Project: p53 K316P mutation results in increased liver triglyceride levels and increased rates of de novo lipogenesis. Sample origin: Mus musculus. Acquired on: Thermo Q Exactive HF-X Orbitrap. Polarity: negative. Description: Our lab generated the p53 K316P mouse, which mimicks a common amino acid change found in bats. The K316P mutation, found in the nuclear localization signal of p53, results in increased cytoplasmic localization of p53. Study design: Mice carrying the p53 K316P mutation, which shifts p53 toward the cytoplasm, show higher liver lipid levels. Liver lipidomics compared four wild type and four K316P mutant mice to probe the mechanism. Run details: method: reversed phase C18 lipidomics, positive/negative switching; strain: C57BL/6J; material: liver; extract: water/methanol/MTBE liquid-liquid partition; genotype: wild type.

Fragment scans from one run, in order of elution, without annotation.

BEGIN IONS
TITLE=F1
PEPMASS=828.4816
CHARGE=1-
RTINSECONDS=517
60.9952 100
277.2174 98
279.2325 73
303.2325 96
401.7423 46
497.7861 44
652.2778 40
756.6473 47
END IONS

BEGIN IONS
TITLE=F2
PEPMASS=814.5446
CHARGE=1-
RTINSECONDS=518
60.9939 27
60.9968 15
279.2330 100
303.2329 19
372.0627 18
385.8607 13
474.7937 15
END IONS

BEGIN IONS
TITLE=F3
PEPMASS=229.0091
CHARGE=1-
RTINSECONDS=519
215.0897 1
229.0091 100
END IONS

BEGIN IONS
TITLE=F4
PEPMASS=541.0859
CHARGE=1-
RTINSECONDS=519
60.9957 14
87.0043 7
195.0236 10
213.0141 80
232.1367 7
411.2787 8
427.8128 7
497.0953 100
END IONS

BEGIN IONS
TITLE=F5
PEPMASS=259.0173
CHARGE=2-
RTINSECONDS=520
60.6768 2
106.7520 1
143.0105 10
163.0174 1
174.9980 1
190.9918 2
192.9885 4
197.0198 1
210.9961 2
211.0157 3
213.0141 28
217.9017 4
218.9866 2
223.2332 1
230.9856 2
238.9890 2
239.0150 7
257.0071 1
259.0175 100
END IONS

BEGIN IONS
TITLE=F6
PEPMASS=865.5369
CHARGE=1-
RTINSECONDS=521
60.9925 79
61.9870 59
109.0663 38
138.9981 39
251.7175 39
280.2337 39
302.1904 100
355.2245 40
361.1221 40
433.0263 41
625.5457 41
END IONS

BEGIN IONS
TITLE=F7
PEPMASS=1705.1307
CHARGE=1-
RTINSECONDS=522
132.4864 9
248.4992 9
278.5821 9
279.2330 100
280.2356 15
283.2444 17
327.2321 46
328.2370 17
371.3860 9
504.3126 12
703.3176 10
704.1147 9
814.5383 26
815.5385 17
END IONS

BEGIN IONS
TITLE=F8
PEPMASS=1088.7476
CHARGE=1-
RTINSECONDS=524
102.9474 13
116.0107 11
143.1181 16
146.9377 15
155.0826 21
186.1253 16
197.1295 45
214.9089 100
282.1825 11
341.4212 11
421.8165 12
710.4223 12
819.1356 12
END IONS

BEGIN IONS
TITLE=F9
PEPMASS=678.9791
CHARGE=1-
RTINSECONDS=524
61.0026 22
166.9919 100
193.8723 8
314.9882 15
678.9871 9
END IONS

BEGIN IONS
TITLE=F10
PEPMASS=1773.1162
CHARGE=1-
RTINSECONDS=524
164.7863 33
196.9643 30
203.4548 30
302.1890 100
406.8733 29
427.0421 38
514.5052 32
713.5143 49
765.0444 30
853.0320 34
1021.8983 33
END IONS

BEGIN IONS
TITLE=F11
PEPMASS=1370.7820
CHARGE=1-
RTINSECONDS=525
107.1216 52
303.0082 55
306.0827 100
491.4490 73
511.2712 53
711.8762 99
END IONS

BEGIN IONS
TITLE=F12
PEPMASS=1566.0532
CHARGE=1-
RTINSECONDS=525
131.1987 4
277.2177 46
279.2330 100
302.2424 9
303.3207 5
712.3901 8
736.4946 12
757.4958 4
1319.0428 5
1437.3881 5
END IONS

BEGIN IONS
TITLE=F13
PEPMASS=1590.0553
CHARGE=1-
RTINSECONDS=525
173.1173 14
199.2751 12
253.2180 100
277.2175 18
283.2438 19
303.2320 22
327.2341 73
350.1670 12
450.2589 18
713.2607 15
760.4845 15
892.0409 14
923.6935 13
END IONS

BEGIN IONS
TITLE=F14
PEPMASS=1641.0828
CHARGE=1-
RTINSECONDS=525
126.0422 16
140.0867 17
190.6261 17
303.2333 100
327.4387 17
433.1557 18
527.3712 18
579.0254 19
713.2726 38
END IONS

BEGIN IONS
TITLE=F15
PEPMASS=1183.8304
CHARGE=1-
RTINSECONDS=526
217.9560 100
227.0171 30
364.2588 30
858.3278 32
1149.5217 40
END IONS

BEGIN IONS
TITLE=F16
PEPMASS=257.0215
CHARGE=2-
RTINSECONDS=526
52.6640 6
56.6114 7
60.9953 19
62.5628 6
92.9944 8
213.0138 89
216.9878 34
236.9966 16
247.1745 6
257.0249 100
END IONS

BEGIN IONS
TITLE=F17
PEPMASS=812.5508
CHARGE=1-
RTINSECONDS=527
60.9947 29
60.9977 17
88.0504 16
120.1442 13
140.0111 16
265.2166 41
279.2334 100
302.2413 21
303.2315 19
304.2353 18
347.6694 16
456.1721 14
507.3097 13
576.0703 13
634.6131 13
END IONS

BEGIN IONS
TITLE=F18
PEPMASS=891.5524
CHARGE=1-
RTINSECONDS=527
69.8158 74
89.3224 80
94.1430 84
100.9746 89
102.5707 95
164.1869 96
166.7994 92
249.4669 100
END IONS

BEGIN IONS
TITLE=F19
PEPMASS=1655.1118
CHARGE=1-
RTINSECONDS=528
125.8271 17
138.0072 16
253.2176 42
279.2327 39
302.2334 39
303.2327 100
304.2376 22
327.2328 37
1487.7386 22
END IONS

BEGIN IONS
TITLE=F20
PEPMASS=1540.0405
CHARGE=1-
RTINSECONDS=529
140.0113 11
196.0378 7
253.2166 100
283.2418 33
302.2358 25
327.2325 77
450.2635 17
591.0408 7
710.7596 11
760.4974 15
942.8208 6
END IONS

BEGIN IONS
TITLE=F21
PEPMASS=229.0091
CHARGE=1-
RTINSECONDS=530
229.0091 100
END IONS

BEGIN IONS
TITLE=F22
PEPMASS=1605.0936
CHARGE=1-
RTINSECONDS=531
125.1280 10
128.0176 10
164.5052 13
253.2174 90
254.2201 11
303.2325 100
304.2365 25
392.5316 12
529.7050 12
567.0570 11
712.1949 18
764.5175 22
765.5198 12
END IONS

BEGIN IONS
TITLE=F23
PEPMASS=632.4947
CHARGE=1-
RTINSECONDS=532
60.9985 10
71.9811 7
73.1050 6
214.7756 64
217.8666 6
347.2250 9
357.6997 7
364.2537 69
406.2660 14
422.4937 6
544.8836 7
632.4936 100
END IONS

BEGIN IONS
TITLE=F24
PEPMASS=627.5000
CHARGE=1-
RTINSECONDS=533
60.9956 7
60.9985 11
214.7743 33
214.8002 34
627.4989 100
END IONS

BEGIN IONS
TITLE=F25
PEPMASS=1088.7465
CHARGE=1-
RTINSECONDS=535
143.1178 60
155.0818 100
186.1240 48
197.1289 85
256.2027 60
282.1829 44
328.7903 37
893.6166 49
1088.7400 81
END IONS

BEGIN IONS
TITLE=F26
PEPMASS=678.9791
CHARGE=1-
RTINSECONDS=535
60.9967 19
84.8980 7
166.9917 100
302.1895 15
314.9857 19
429.0034 7
678.9716 15
END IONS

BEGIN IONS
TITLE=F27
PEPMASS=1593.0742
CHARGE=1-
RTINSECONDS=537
137.8043 4
140.0113 13
172.0133 4
196.0369 9
231.9233 5
279.2328 100
279.2672 5
280.2357 20
283.2426 31
284.2461 4
302.1865 8
303.2329 7
327.2327 63
328.2367 18
476.2784 10
711.0208 6
786.4973 12
787.5141 8
END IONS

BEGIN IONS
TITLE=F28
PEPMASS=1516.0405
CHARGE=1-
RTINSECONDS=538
253.2162 21
279.2332 100
283.2435 21
320.3399 14
327.2330 48
333.7704 14
427.3499 13
525.5042 13
710.9984 25
818.7827 15
1349.5618 16
END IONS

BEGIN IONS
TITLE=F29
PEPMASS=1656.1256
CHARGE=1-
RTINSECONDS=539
114.5775 2
147.6635 2
168.0413 5
205.1964 3
224.0693 4
259.2419 6
279.2331 75
303.2330 100
303.2726 5
475.0680 2
504.3086 6
516.9014 3
783.0653 2
790.5404 28
847.2477 3
END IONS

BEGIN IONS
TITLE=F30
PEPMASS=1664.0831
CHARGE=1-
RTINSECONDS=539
151.0610 6
152.9951 26
163.0331 7
184.6544 7
223.0008 14
241.0123 61
255.2326 100
256.2367 15
297.0365 8
303.2334 45
304.2365 13
391.2279 11
553.2769 11
712.3501 11
857.5195 73
858.5223 42
END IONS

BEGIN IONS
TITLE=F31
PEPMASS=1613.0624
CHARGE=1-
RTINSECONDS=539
152.9951 38
162.2823 5
210.0181 5
223.0013 5
241.0126 17
255.2327 100
256.2372 12
283.2467 8
302.2399 17
303.2337 12
334.1637 5
362.8727 6
391.2263 19
719.4692 7
720.4694 6
857.5220 26
1012.7447 6
END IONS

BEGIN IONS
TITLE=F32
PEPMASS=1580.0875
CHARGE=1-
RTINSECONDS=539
135.8983 5
177.9349 6
217.1634 6
227.2015 19
227.6275 5
240.2557 6
253.2175 15
279.2328 100
302.1839 11
303.2333 40
327.8123 6
547.7364 5
711.9053 7
714.5102 10
756.5187 7
790.5286 7
END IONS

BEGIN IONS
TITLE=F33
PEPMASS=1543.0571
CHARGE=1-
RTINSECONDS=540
140.0110 10
218.8433 20
241.9990 9
253.2174 20
279.2331 100
280.2374 21
283.0746 7
283.2433 21
303.2355 39
304.2348 11
321.5391 8
327.2337 54
328.2350 17
343.1642 8
476.2780 16
786.5046 9
END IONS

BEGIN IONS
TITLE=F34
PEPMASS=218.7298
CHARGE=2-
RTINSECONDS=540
53.6268 19
60.6472 28
81.0136 17
132.9896 24
135.0369 18
144.4142 19
154.9914 21
170.9868 42
178.9922 73
179.0098 16
190.9921 32
198.9816 100
198.9989 81
199.0165 23
216.9420 20
239.9610 20
END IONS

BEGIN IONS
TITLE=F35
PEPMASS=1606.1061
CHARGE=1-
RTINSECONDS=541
168.0420 3
218.5569 3
218.5772 4
224.0691 3
244.1558 2
253.2173 28
259.2426 3
279.2330 100
303.2329 41
344.4245 2
478.2929 3
504.3126 4
740.5258 13
790.5402 13
END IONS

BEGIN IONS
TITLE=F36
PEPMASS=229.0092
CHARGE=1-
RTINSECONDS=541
229.0091 100
END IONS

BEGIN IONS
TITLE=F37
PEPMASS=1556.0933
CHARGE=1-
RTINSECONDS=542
127.0896 2
212.3733 2
253.2172 33
279.2334 100
302.1870 4
416.0157 3
740.5218 15
1532.6919 3
END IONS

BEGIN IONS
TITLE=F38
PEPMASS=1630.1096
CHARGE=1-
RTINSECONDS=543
168.0423 12
176.2295 6
209.3153 7
247.6544 7
255.2318 43
257.2286 14
279.2329 70
296.1197 8
301.2174 42
302.1909 30
303.2326 100
480.3067 9
713.1494 10
764.5220 18
790.5397 26
1062.8992 8
1143.8296 7
1461.4950 7
END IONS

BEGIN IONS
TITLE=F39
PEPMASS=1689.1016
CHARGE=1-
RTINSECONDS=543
125.4866 8
152.9947 14
182.9846 9
223.0004 21
241.0116 65
255.2329 14
281.2483 88
302.1898 28
303.2325 40
417.2392 14
469.2613 11
579.2942 13
712.8640 18
732.1735 10
883.5354 100
1095.5197 10
END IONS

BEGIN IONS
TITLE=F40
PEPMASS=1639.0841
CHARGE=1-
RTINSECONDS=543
152.9954 34
223.0015 16
241.0116 63
255.2339 35
281.2479 100
302.1820 25
303.2331 52
417.2426 16
488.9739 12
579.2961 18
712.9543 21
883.5342 90
END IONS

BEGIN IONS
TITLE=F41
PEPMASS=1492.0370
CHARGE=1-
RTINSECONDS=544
110.0157 4
140.0114 5
180.1769 4
253.2169 78
259.2438 9
303.2327 100
431.3802 5
471.9697 4
694.7637 4
736.4938 14
1366.2848 5
END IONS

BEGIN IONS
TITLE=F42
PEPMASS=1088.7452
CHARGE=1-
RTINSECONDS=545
109.9554 29
143.1181 65
144.1024 31
155.0824 100
186.1244 73
197.1292 82
256.2021 57
257.1624 34
302.1904 76
413.8394 36
509.6026 33
893.6123 34
1020.0804 34
1088.7384 46
END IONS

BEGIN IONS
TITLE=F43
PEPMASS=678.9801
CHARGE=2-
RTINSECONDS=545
52.0753 7
60.9965 15
80.9054 7
84.7745 6
120.8115 8
141.0207 8
166.9918 100
167.3299 7
299.5528 8
314.9859 16
458.5741 8
678.9735 11
END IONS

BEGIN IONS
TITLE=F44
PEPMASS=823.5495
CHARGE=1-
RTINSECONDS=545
107.0295 10
178.8613 10
255.2334 12
281.2487 100
331.2643 64
372.6967 10
405.0564 10
437.0558 11
456.5364 11
END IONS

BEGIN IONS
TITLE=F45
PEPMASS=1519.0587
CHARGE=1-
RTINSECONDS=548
133.5089 8
155.0900 8
177.3640 9
253.2173 80
254.2220 19
303.2324 100
304.2367 36
318.1347 9
531.7671 8
1041.6823 9
1400.1636 12
END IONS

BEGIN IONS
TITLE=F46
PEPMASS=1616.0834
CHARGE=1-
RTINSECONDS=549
152.9948 25
162.2264 5
184.7701 7
223.0010 10
241.0121 47
255.2328 100
256.2370 17
279.2330 80
280.2368 19
281.2469 6
357.4660 5
391.2280 11
553.2784 10
623.4319 6
711.5202 10
833.5208 48
834.5253 49
END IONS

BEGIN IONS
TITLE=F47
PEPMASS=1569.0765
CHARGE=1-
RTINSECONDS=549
129.8950 22
140.0100 38
183.5198 23
196.0373 33
225.3297 26
232.2469 25
279.2329 100
281.2496 39
283.2413 37
302.1904 49
303.2336 45
327.2324 38
END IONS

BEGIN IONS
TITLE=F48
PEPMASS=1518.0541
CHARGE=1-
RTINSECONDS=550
126.2873 5
196.0381 7
224.9239 7
242.9817 7
244.4509 6
253.2168 59
259.2428 8
279.2317 8
303.2332 100
430.8801 7
450.2620 7
480.4068 6
710.7554 12
736.4974 12
END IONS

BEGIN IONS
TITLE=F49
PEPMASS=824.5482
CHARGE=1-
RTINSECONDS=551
61.0038 69
112.9569 24
135.0816 26
160.1959 23
170.1200 28
175.9492 26
182.2026 31
187.9670 24
198.0548 29
255.2332 96
257.2284 35
282.2503 36
287.8009 29
301.2173 100
454.3797 28
660.7673 27
END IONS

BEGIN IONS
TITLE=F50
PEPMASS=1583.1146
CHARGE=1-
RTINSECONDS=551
168.0424 2
216.6574 2
244.2925 2
253.2172 15
254.2208 3
255.2336 6
277.2176 10
278.2233 2
279.2333 100
280.2370 20
711.5320 4
711.6614 2
740.5255 7
741.5273 4
766.5344 5
767.5442 4
1401.1353 2
1555.0096 2
END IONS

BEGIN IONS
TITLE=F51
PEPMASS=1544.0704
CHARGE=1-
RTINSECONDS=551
113.1151 3
135.3653 3
140.0109 7
255.2347 4
259.2436 10
279.2338 77
303.2334 100
319.4613 4
401.8574 3
476.2817 7
762.5044 13
END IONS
